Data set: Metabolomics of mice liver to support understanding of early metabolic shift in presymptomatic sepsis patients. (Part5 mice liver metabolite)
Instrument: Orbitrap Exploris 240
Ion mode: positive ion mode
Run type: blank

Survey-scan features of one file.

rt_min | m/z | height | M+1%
13.87 | 133.960 | 5.6e4 | -
13.87 | 156.102 | 5.2e4 | -
13.88 | 253.180 | 7.8e4 | -
13.88 | 88.022 | 7.2e4 | -
13.88 | 343.296 | 6.3e4 | -
13.88 | 237.148 | 5.8e4 | -
13.88 | 347.125 | 5.3e4 | -
13.89 | 88.087 | 5.6e4 | -
13.89 | 260.194 | 5.3e4 | -
13.89 | 446.802 | 5.3e4 | -
13.90 | 472.780 | 7.9e4 | -
13.90 | 154.123 | 7.5e4 | -
13.90 | 103.050 | 7.4e4 | -
13.90 | 253.946 | 7.2e4 | -
13.90 | 135.117 | 7.0e4 | -
13.90 | 551.346 | 7.0e4 | -
13.90 | 135.969 | 5.2e4 | -
13.92 | 540.447 | 2.5e5 | 39
13.92 | 308.295 | 9.7e4 | -
13.92 | 246.863 | 6.9e4 | -
13.92 | 199.133 | 6.6e4 | -
13.92 | 422.311 | 6.5e4 | -
13.92 | 221.154 | 4.8e4 | -
13.94 | 543.842 | 9.2e4 | -
13.94 | 152.969 | 7.0e4 | -
13.94 | 70.073 | 6.7e4 | -
13.94 | 591.496 | 6.0e4 | -
13.94 | 196.126 | 5.3e4 | -
13.94 | 320.920 | 5.3e4 | -
13.94 | 700.427 | 5.2e4 | -
13.95 | 517.778 | 9.5e4 | -
13.95 | 197.154 | 8.4e4 | -
13.95 | 431.777 | 7.7e4 | -
13.95 | 177.956 | 6.8e4 | -
13.95 | 524.416 | 6.8e4 | -
13.95 | 153.127 | 6.6e4 | -
13.95 | 719.703 | 6.6e4 | -
13.95 | 193.159 | 6.4e4 | -
13.95 | 350.326 | 6.3e4 | -
13.95 | 614.484 | 5.7e4 | -
13.96 | 470.812 | 9.0e4 | -
13.96 | 521.829 | 8.5e4 | -
13.96 | 549.507 | 6.8e4 | -
13.96 | 380.337 | 6.8e4 | -
13.96 | 233.175 | 6.6e4 | -
13.96 | 332.289 | 6.0e4 | -
13.96 | 625.237 | 5.6e4 | -
13.96 | 241.180 | 5.5e4 | -
13.97 | 491.309 | 9.3e4 | -
13.97 | 304.905 | 5.4e4 | -
13.98 | 496.421 | 2.9e5 | 26
13.98 | 114.055 | 7.0e4 | -
13.98 | 359.352 | 6.7e4 | -
13.98 | 348.311 | 6.5e4 | -
13.98 | 315.253 | 5.8e4 | -
13.98 | 155.047 | 5.8e4 | -
13.99 | 587.868 | 7.5e4 | -
13.99 | 402.358 | 6.6e4 | -
13.99 | 361.222 | 6.1e4 | -
13.99 | 149.972 | 6.0e4 | -
13.99 | 246.243 | 5.6e4 | -
14.00 | 121.954 | 6.7e4 | -
14.00 | 207.174 | 6.3e4 | -
14.00 | 804.489 | 5.7e4 | -
14.00 | 200.165 | 5.3e4 | -
14.01 | 99.080 | 7.7e4 | -
14.01 | 148.977 | 7.4e4 | -
14.01 | 150.112 | 6.9e4 | -
14.04 | 452.394 | 2.8e5 | 30
14.04 | 609.881 | 6.7e4 | -
14.04 | 394.352 | 6.3e4 | -
14.04 | 320.920 | 5.9e4 | -
14.05 | 806.569 | 7.1e4 | -
14.05 | 279.232 | 7.0e4 | -
14.05 | 287.269 | 6.6e4 | -
14.05 | 119.086 | 6.2e4 | -
14.05 | 446.801 | 5.0e4 | -
14.06 | 408.368 | 2.1e5 | -
14.06 | 103.075 | 7.0e4 | -
14.06 | 573.359 | 7.0e4 | -
14.06 | 157.086 | 6.4e4 | -
14.06 | 309.937 | 6.2e4 | -
14.06 | 595.371 | 5.9e4 | -
14.07 | 303.289 | 2.6e5 | -
14.07 | 127.075 | 8.7e4 | -
14.07 | 760.463 | 8.7e4 | -
14.07 | 230.890 | 5.5e4 | -
14.07 | 511.328 | 5.4e4 | -
14.08 | 649.303 | 3.3e5 | -
14.08 | 632.277 | 2.5e5 | -
14.08 | 391.342 | 8.6e4 | -
14.08 | 568.442 | 8.1e4 | -
14.08 | 337.932 | 6.5e4 | -
14.08 | 270.279 | 5.3e4 | -
14.09 | 518.369 | 1.0e5 | -
14.09 | 631.392 | 8.9e4 | -
14.09 | 245.051 | 8.1e4 | -
14.09 | 380.301 | 7.7e4 | -
14.09 | 184.144 | 7.1e4 | -
14.09 | 653.407 | 7.0e4 | -
14.09 | 246.178 | 6.2e4 | -
14.09 | 265.253 | 6.1e4 | -
14.09 | 125.107 | 5.1e4 | -
14.10 | 135.117 | 6.5e4 | -
14.10 | 431.777 | 6.0e4 | -
14.11 | 655.262 | 1.8e5 | -
14.11 | 579.361 | 7.8e4 | -
14.11 | 502.840 | 7.1e4 | -
14.12 | 225.185 | 7.2e4 | -
14.12 | 551.345 | 5.9e4 | -
14.13 | 364.342 | 1.5e5 | -
14.13 | 347.316 | 1.4e5 | -
14.13 | 650.307 | 1.0e5 | -
14.13 | 87.085 | 8.2e4 | -
14.13 | 279.231 | 7.4e4 | -
14.13 | 243.195 | 6.7e4 | -
14.13 | 518.813 | 6.6e4 | -
14.13 | 129.048 | 5.8e4 | -
14.15 | 297.279 | 1.6e5 | -
14.15 | 337.271 | 8.2e4 | -
14.15 | 716.437 | 6.9e4 | -
14.15 | 172.170 | 6.3e4 | -
14.15 | 422.311 | 6.1e4 | -
14.15 | 142.123 | 6.0e4 | -
14.16 | 491.309 | 9.9e4 | -
14.16 | 237.185 | 7.4e4 | -
14.16 | 528.768 | 7.0e4 | -
14.16 | 156.102 | 5.7e4 | -
14.16 | 215.070 | 5.0e4 | -
14.17 | 554.410 | 8.6e4 | -
14.17 | 434.852 | 7.7e4 | -
14.18 | 511.327 | 7.4e4 | -
14.18 | 148.097 | 6.7e4 | -
14.18 | 133.960 | 5.0e4 | -
14.19 | 633.280 | 8.5e4 | -
14.20 | 253.180 | 7.6e4 | -
14.20 | 524.416 | 7.2e4 | -
14.20 | 135.969 | 7.0e4 | -
14.20 | 340.394 | 6.3e4 | -
14.20 | 148.973 | 5.3e4 | -
14.20 | 281.211 | 4.7e4 | -
14.21 | 670.233 | 2.6e5 | -
14.21 | 469.329 | 6.9e4 | -
14.21 | 215.126 | 5.9e4 | -
14.21 | 343.296 | 5.7e4 | -
14.21 | 112.039 | 5.7e4 | -
14.21 | 365.303 | 5.6e4 | -
14.21 | 168.102 | 5.5e4 | -
14.22 | 548.452 | 1.6e5 | -
14.22 | 543.842 | 8.5e4 | -
14.22 | 291.195 | 6.9e4 | -
14.22 | 331.889 | 6.8e4 | -
14.22 | 600.698 | 6.1e4 | -
14.22 | 469.295 | 6.0e4 | -
14.23 | 70.065 | 8.9e4 | -
14.23 | 495.224 | 8.4e4 | -
14.23 | 653.407 | 7.0e4 | -
14.23 | 206.988 | 6.7e4 | -
14.23 | 268.227 | 6.6e4 | -
14.23 | 350.327 | 6.5e4 | -
14.23 | 193.159 | 6.0e4 | -
14.24 | 185.154 | 9.0e4 | -
14.24 | 127.112 | 7.1e4 | -
14.24 | 347.125 | 6.8e4 | -
14.24 | 669.335 | 6.3e4 | -
14.24 | 103.050 | 6.0e4 | -
14.25 | 549.455 | 6.2e4 | -
14.25 | 760.463 | 5.9e4 | -
14.25 | 614.484 | 5.6e4 | -
14.25 | 445.288 | 5.3e4 | -
14.27 | 67.054 | 7.1e4 | -
14.27 | 522.753 | 6.0e4 | -
14.27 | 177.112 | 5.2e4 | -
14.28 | 246.862 | 7.2e4 | -
14.28 | 125.032 | 6.7e4 | -
14.28 | 257.247 | 6.6e4 | -
14.28 | 489.314 | 6.2e4 | -
14.28 | 175.036 | 5.9e4 | -
14.29 | 671.236 | 7.8e4 | -
14.29 | 480.390 | 7.3e4 | -
14.29 | 300.290 | 6.5e4 | -
14.29 | 267.268 | 6.3e4 | -
14.29 | 96.044 | 6.3e4 | -
14.29 | 700.427 | 5.8e4 | -
14.30 | 587.868 | 9.1e4 | -
14.30 | 172.170 | 6.6e4 | -
14.31 | 88.022 | 7.2e4 | -
14.31 | 481.891 | 6.9e4 | -
14.31 | 447.282 | 6.5e4 | -
14.31 | 700.261 | 6.2e4 | -
14.32 | 87.084 | 2.5e5 | -
14.32 | 230.890 | 5.7e4 | -
14.32 | 225.185 | 5.5e4 | -
14.32 | 555.354 | 5.3e4 | -
14.33 | 230.183 | 6.5e4 | -
14.33 | 106.086 | 6.4e4 | -
14.34 | 469.295 | 9.4e4 | -
14.34 | 565.855 | 8.9e4 | -
14.34 | 285.298 | 8.5e4 | -
14.34 | 177.956 | 6.9e4 | -
14.34 | 123.055 | 6.6e4 | -
14.34 | 206.988 | 6.4e4 | -
14.35 | 361.222 | 8.7e4 | -
14.35 | 760.463 | 7.0e4 | -
14.35 | 512.416 | 6.7e4 | -
14.35 | 811.603 | 6.4e4 | -
14.35 | 337.272 | 6.1e4 | -
14.35 | 210.110 | 6.0e4 | -
14.36 | 457.329 | 8.1e4 | -
14.36 | 573.358 | 7.7e4 | -
14.36 | 207.174 | 5.7e4 | -
14.36 | 89.964 | 5.4e4 | -
14.37 | 85.101 | 9.1e4 | -
14.37 | 475.173 | 8.3e4 | -
14.37 | 287.269 | 7.5e4 | -
14.37 | 193.159 | 6.5e4 | -
14.37 | 237.148 | 6.4e4 | -
14.37 | 511.328 | 5.7e4 | -
14.39 | 112.039 | 6.4e4 | -
14.39 | 591.496 | 6.3e4 | -
14.39 | 216.085 | 5.7e4 | -
14.40 | 691.350 | 1.1e5 | -
14.40 | 369.384 | 8.3e4 | -
14.40 | 417.337 | 6.8e4 | -
14.40 | 642.603 | 6.7e4 | -
14.40 | 551.345 | 6.6e4 | -
14.40 | 187.133 | 6.6e4 | -
14.40 | 506.191 | 6.6e4 | -
14.41 | 407.186 | 8.0e4 | -
14.41 | 380.301 | 7.5e4 | -
14.41 | 452.395 | 7.0e4 | -
14.41 | 313.177 | 6.8e4 | -
14.41 | 113.096 | 6.7e4 | -
14.41 | 397.271 | 6.6e4 | -
14.41 | 336.311 | 5.5e4 | -
14.42 | 812.615 | 1.2e5 | -
14.42 | 553.116 | 8.7e4 | -
14.42 | 229.143 | 8.4e4 | -
14.42 | 341.269 | 7.3e4 | -
14.42 | 448.350 | 6.6e4 | -
14.42 | 445.289 | 6.2e4 | -
14.43 | 117.018 | 7.5e4 | -
14.43 | 135.102 | 7.1e4 | -
14.43 | 503.799 | 6.9e4 | -
14.43 | 174.962 | 6.8e4 | -
14.44 | 196.126 | 7.3e4 | -
14.44 | 119.086 | 6.0e4 | -
14.44 | 88.087 | 6.0e4 | -
14.44 | 135.969 | 5.4e4 | -
14.45 | 481.891 | 7.0e4 | -
14.45 | 513.416 | 6.5e4 | -
14.45 | 88.022 | 6.4e4 | -
14.45 | 127.112 | 6.4e4 | -
14.45 | 163.075 | 5.9e4 | -
14.45 | 744.453 | 5.4e4 | -
14.45 | 233.175 | 5.3e4 | -
14.46 | 245.051 | 7.7e4 | -
14.46 | 331.889 | 6.9e4 | -
14.46 | 200.165 | 6.5e4 | -
14.46 | 215.070 | 6.2e4 | -
14.46 | 103.075 | 6.0e4 | -
14.46 | 566.570 | 5.9e4 | -
14.46 | 135.080 | 5.7e4 | -
14.46 | 383.352 | 5.6e4 | -
14.47 | 371.226 | 8.6e4 | -
14.47 | 297.242 | 6.1e4 | -
14.48 | 356.279 | 1.6e5 | -
14.48 | 439.379 | 6.7e4 | -
14.49 | 647.559 | 8.8e4 | -
14.49 | 472.780 | 7.2e4 | -
14.49 | 154.123 | 6.6e4 | -
14.51 | 812.613 | 9.4e4 | -
14.51 | 265.180 | 8.4e4 | -
14.51 | 197.154 | 8.4e4 | -
14.51 | 804.489 | 8.4e4 | -
14.51 | 669.334 | 8.3e4 | -
14.51 | 601.374 | 7.7e4 | -
14.51 | 315.253 | 7.4e4 | -
14.51 | 185.154 | 7.3e4 | -
14.51 | 158.118 | 7.3e4 | -
14.51 | 285.206 | 6.5e4 | -
14.51 | 308.279 | 6.5e4 | -
14.51 | 239.201 | 6.3e4 | -
14.51 | 125.107 | 6.1e4 | -
14.51 | 340.348 | 6.0e4 | -
14.52 | 300.290 | 7.7e4 | -
14.52 | 207.159 | 7.3e4 | -
14.52 | 549.507 | 6.8e4 | -
14.52 | 129.048 | 6.8e4 | -
14.52 | 192.008 | 6.3e4 | -
14.53 | 244.227 | 7.7e4 | -
14.53 | 237.221 | 6.3e4 | -
14.53 | 163.112 | 6.2e4 | -
14.54 | 190.988 | 7.0e4 | -
14.54 | 257.247 | 6.4e4 | -
14.54 | 250.188 | 6.1e4 | -
14.54 | 276.225 | 5.0e4 | -
14.55 | 184.144 | 6.4e4 | -
14.55 | 445.288 | 6.4e4 | -
14.55 | 114.055 | 6.3e4 | -
14.55 | 225.185 | 6.2e4 | -
14.56 | 565.855 | 8.3e4 | -
14.58 | 148.097 | 6.9e4 | -
14.58 | 135.969 | 6.3e4 | -
14.58 | 365.303 | 6.1e4 | -
14.58 | 215.126 | 6.1e4 | -
14.58 | 207.138 | 5.7e4 | -
14.59 | 93.070 | 5.6e4 | -
14.59 | 207.174 | 5.6e4 | -
14.60 | 343.296 | 7.0e4 | -
14.60 | 313.177 | 6.9e4 | -
14.60 | 518.813 | 6.2e4 | -
14.60 | 332.290 | 5.1e4 | -
14.61 | 334.308 | 9.9e4 | -
14.61 | 470.812 | 8.1e4 | -
14.61 | 148.977 | 7.3e4 | -
14.61 | 268.227 | 7.1e4 | -
14.61 | 422.311 | 7.0e4 | -
14.61 | 206.988 | 6.7e4 | -
14.61 | 246.178 | 5.7e4 | -
14.61 | 304.905 | 5.7e4 | -
14.61 | 210.110 | 5.0e4 | -
14.61 | 125.107 | 5.0e4 | -
14.61 | 202.144 | 4.9e4 | -
14.63 | 719.703 | 6.7e4 | -
14.63 | 237.185 | 6.1e4 | -
14.63 | 315.253 | 5.9e4 | -
14.63 | 631.894 | 5.5e4 | -
14.63 | 67.054 | 4.9e4 | -
14.64 | 267.268 | 5.5e4 | -
14.64 | 691.350 | 5.0e4 | -
14.65 | 521.829 | 7.4e4 | -
14.65 | 97.101 | 7.4e4 | -
14.65 | 760.463 | 7.3e4 | -
14.65 | 609.881 | 6.8e4 | -
14.65 | 448.350 | 6.1e4 | -
14.65 | 336.311 | 5.1e4 | -
14.66 | 551.345 | 8.1e4 | -
14.66 | 481.890 | 6.9e4 | -
14.66 | 106.086 | 6.5e4 | -
14.66 | 355.287 | 5.8e4 | -
14.66 | 446.801 | 5.7e4 | -
14.67 | 361.222 | 7.5e4 | -
14.67 | 104.071 | 5.2e4 | -
14.68 | 716.437 | 6.8e4 | -
14.68 | 158.118 | 6.2e4 | -
14.69 | 521.773 | 7.6e4 | -
14.69 | 434.852 | 6.5e4 | -
14.69 | 380.301 | 6.3e4 | -
14.69 | 175.036 | 5.8e4 | -
14.69 | 196.126 | 5.7e4 | -
14.69 | 230.890 | 5.5e4 | -
14.69 | 269.174 | 5.1e4 | -
14.70 | 608.385 | 6.9e4 | -
14.70 | 422.804 | 5.8e4 | -
14.70 | 253.946 | 4.9e4 | -
14.71 | 469.295 | 6.9e4 | -
14.71 | 270.279 | 6.2e4 | -
14.71 | 288.290 | 5.6e4 | -
14.72 | 555.353 | 7.2e4 | -
14.72 | 119.086 | 5.9e4 | -
14.72 | 532.710 | 5.9e4 | -
14.72 | 88.087 | 5.1e4 | -
14.73 | 511.328 | 7.4e4 | -
14.73 | 700.260 | 5.8e4 | -
14.75 | 811.603 | 8.3e4 | -
14.75 | 521.829 | 7.7e4 | -
14.75 | 142.123 | 5.1e4 | -
14.76 | 591.496 | 6.0e4 | -
14.76 | 499.901 | 5.5e4 | -
14.76 | 225.111 | 5.5e4 | -
14.76 | 700.427 | 5.5e4 | -
14.77 | 452.395 | 5.4e4 | -
14.77 | 195.101 | 5.3e4 | -
14.78 | 213.185 | 7.7e4 | -
14.78 | 220.935 | 5.9e4 | -
14.78 | 142.086 | 5.0e4 | -
14.79 | 496.421 | 7.2e4 | -
14.79 | 177.956 | 7.1e4 | -
14.79 | 328.012 | 5.7e4 | -
14.79 | 129.048 | 5.4e4 | -
14.81 | 694.496 | 8.6e4 | -
14.81 | 237.148 | 5.1e4 | -
14.82 | 233.175 | 6.8e4 | -
14.82 | 163.112 | 5.4e4 | -
14.83 | 653.407 | 8.0e4 | -
14.83 | 532.710 | 6.0e4 | -
14.83 | 221.153 | 5.1e4 | -
14.84 | 412.378 | 2.5e5 | 36
14.86 | 70.073 | 7.7e4 | -
14.86 | 174.992 | 5.8e4 | -
14.86 | 440.268 | 5.8e4 | -
14.86 | 209.138 | 5.6e4 | -
14.86 | 591.495 | 5.3e4 | -
14.86 | 556.442 | 5.2e4 | -
14.87 | 467.301 | 7.8e4 | -
14.87 | 305.245 | 7.5e4 | -
14.87 | 181.987 | 6.2e4 | -
14.87 | 422.311 | 5.7e4 | -
14.88 | 257.247 | 7.4e4 | -
14.89 | 112.039 | 6.2e4 | -
14.89 | 175.148 | 5.9e4 | -
14.89 | 669.335 | 5.5e4 | -
14.91 | 445.288 | 6.5e4 | -
14.91 | 144.102 | 5.9e4 | -
14.91 | 135.080 | 5.3e4 | -
14.91 | 158.118 | 5.0e4 | -
14.92 | 628.195 | 2.6e5 | -
14.92 | 242.212 | 7.1e4 | -
14.93 | 207.159 | 5.9e4 | -
14.96 | 187.096 | 6.1e4 | -
